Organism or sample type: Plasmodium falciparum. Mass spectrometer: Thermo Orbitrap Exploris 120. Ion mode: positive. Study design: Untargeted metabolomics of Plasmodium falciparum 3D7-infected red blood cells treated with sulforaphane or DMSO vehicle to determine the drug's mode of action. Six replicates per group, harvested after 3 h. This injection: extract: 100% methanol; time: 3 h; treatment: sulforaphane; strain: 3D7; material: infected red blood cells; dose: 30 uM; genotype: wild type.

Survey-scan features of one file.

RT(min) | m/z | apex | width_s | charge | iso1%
18.29 | 661.499 | 5.2e5 | 8 | - | -
18.29 | 247.181 | 3.4e5 | 13 | - | -
18.31 | 710.555 | 2.0e6 | 28 | - | -
18.31 | 645.408 | 1.3e6 | 5 | - | -
18.31 | 238.099 | 4.3e5 | 18 | - | -
18.31 | 316.259 | 3.1e5 | 7 | - | -
18.31 | 180.102 | 3.0e5 | 14 | - | -
18.31 | 778.575 | 2.6e5 | 5 | - | -
18.32 | 747.574 | 1.3e6 | 16 | - | -
18.32 | 753.562 | 3.6e5 | 11 | - | -
18.34 | 349.265 | 4.2e5 | 5 | - | -
18.34 | 113.071 | 4.0e5 | 19 | - | -
18.34 | 695.506 | 3.6e5 | 12 | - | -
18.34 | 238.915 | 2.7e5 | 15 | - | -
18.35 | 684.831 | 9.0e5 | 9 | - | -
18.35 | 502.711 | 6.9e5 | 14 | - | -
18.35 | 700.330 | 5.6e5 | 8 | - | -
18.35 | 348.257 | 5.5e5 | 12 | - | -
18.35 | 649.510 | 5.3e5 | 7 | - | -
18.35 | 671.925 | 4.6e5 | 5 | - | -
18.35 | 836.616 | 4.3e5 | 37 | - | -
18.35 | 174.128 | 3.6e5 | 20 | - | -
18.35 | 327.847 | 3.2e5 | 9 | - | -
18.35 | 234.912 | 3.0e5 | 13 | - | -
18.35 | 679.418 | 2.9e5 | 6 | - | -
18.37 | 782.569 | 4.8e5 | 27 | - | -
18.37 | 689.234 | 4.3e5 | 6 | - | -
18.37 | 656.304 | 4.0e5 | 7 | - | -
18.37 | 278.211 | 3.2e5 | 27 | - | -
18.38 | 227.169 | 8.3e5 | 16 | - | -
18.38 | 328.842 | 5.0e5 | 15 | - | -
18.38 | 654.013 | 4.1e5 | 7 | - | -
18.38 | 342.265 | 2.8e5 | 7 | - | -
18.40 | 81.045 | 2.2e6 | 17 | - | -
18.40 | 83.060 | 3.2e5 | 14 | - | -
18.40 | 837.620 | 2.5e5 | 13 | - | -
18.41 | 340.274 | 5.7e5 | 9 | - | -
18.41 | 281.821 | 2.8e5 | 9 | - | -
18.41 | 326.281 | 2.4e5 | 7 | - | -
18.43 | 411.780 | 1.1e6 | 16 | - | -
18.43 | 192.888 | 6.4e5 | 17 | - | -
18.43 | 194.887 | 5.5e5 | 16 | - | -
18.43 | 417.775 | 4.2e5 | 13 | - | -
18.44 | 413.778 | 1.9e6 | 16 | 1 | 11
18.44 | 811.669 | 1.0e6 | 55 | - | -
18.44 | 759.573 | 7.8e5 | 35 | - | -
18.44 | 227.169 | 5.5e5 | 16 | - | -
18.44 | 785.589 | 4.5e5 | 33 | - | -
18.44 | 811.604 | 4.3e5 | 23 | - | -
18.44 | 231.124 | 3.6e5 | 11 | - | -
18.44 | 475.873 | 2.7e5 | 10 | - | -
18.46 | 812.617 | 5.1e5 | 38 | 1 | 60
18.46 | 132.102 | 5.0e5 | 19 | - | -
18.46 | 104.107 | 4.2e5 | 11 | - | -
18.47 | 194.085 | 4.6e5 | 53 | - | -
18.47 | 731.606 | 3.8e5 | 23 | 1 | 55
18.47 | 90.634 | 2.5e5 | 8 | - | -
18.49 | 787.669 | 2.6e6 | 79 | 1 | 53
18.49 | 373.233 | 2.0e6 | 39 | 1 | 19
18.49 | 758.570 | 1.3e6 | 37 | - | -
18.49 | 84.510 | 6.9e5 | 40 | - | -
18.49 | 222.112 | 6.9e5 | 38 | - | -
18.49 | 808.585 | 4.4e5 | 27 | 1 | 57
18.49 | 84.622 | 2.8e5 | 33 | - | -
18.51 | 734.570 | 2.7e6 | 50 | 1 | 42
18.51 | 774.601 | 1.3e6 | 46 | 1 | 47
18.51 | 810.601 | 6.9e5 | 43 | - | -
18.51 | 812.672 | 5.8e5 | 43 | - | -
18.51 | 799.669 | 3.3e5 | 37 | - | -
18.51 | 999.705 | 2.8e5 | 48 | - | -
18.52 | 784.585 | 9.0e5 | 28 | - | -
18.52 | 759.638 | 3.6e5 | 27 | - | -
18.55 | 785.653 | 6.4e5 | 46 | 1 | 61
18.55 | 87.625 | 5.5e5 | 13 | - | -
18.55 | 90.410 | 5.4e5 | 67 | - | -
18.55 | 839.701 | 3.0e5 | 49 | - | -
18.55 | 783.573 | 2.6e5 | 27 | - | -
18.58 | 636.556 | 3.8e5 | 28 | - | -
18.58 | 660.557 | 2.9e5 | 21 | - | -
18.60 | 225.196 | 2.0e6 | 23 | 1 | 16
18.61 | 841.716 | 9.1e5 | 94 | 1 | 57
18.63 | 87.625 | 5.3e5 | 15 | - | -
18.63 | 227.181 | 4.6e5 | 19 | - | -
18.63 | 789.674 | 4.4e5 | 40 | - | -
18.63 | 90.634 | 3.6e5 | 23 | - | -
18.63 | 612.557 | 2.4e5 | 35 | - | -
18.64 | 790.623 | 1.7e6 | 54 | 1 | 18
18.64 | 817.707 | 1.2e6 | 112 | - | -
18.64 | 89.071 | 7.9e5 | 23 | - | -
18.64 | 763.605 | 6.7e5 | 58 | - | -
18.64 | 638.573 | 5.2e5 | 45 | - | -
18.64 | 971.673 | 3.6e5 | 38 | - | -
18.66 | 90.091 | 2.2e6 | 33 | - | -
18.66 | 100.112 | 8.6e5 | 45 | - | -
18.66 | 802.688 | 4.1e5 | 79 | 1 | 31
18.66 | 168.069 | 2.4e5 | 10 | - | -
18.67 | 162.149 | 1.9e6 | 19 | 1 | 13
18.67 | 95.060 | 1.3e6 | 17 | - | -
18.70 | 112.087 | 1.8e6 | 22 | - | -
18.76 | 166.089 | 5.6e5 | 56 | - | -
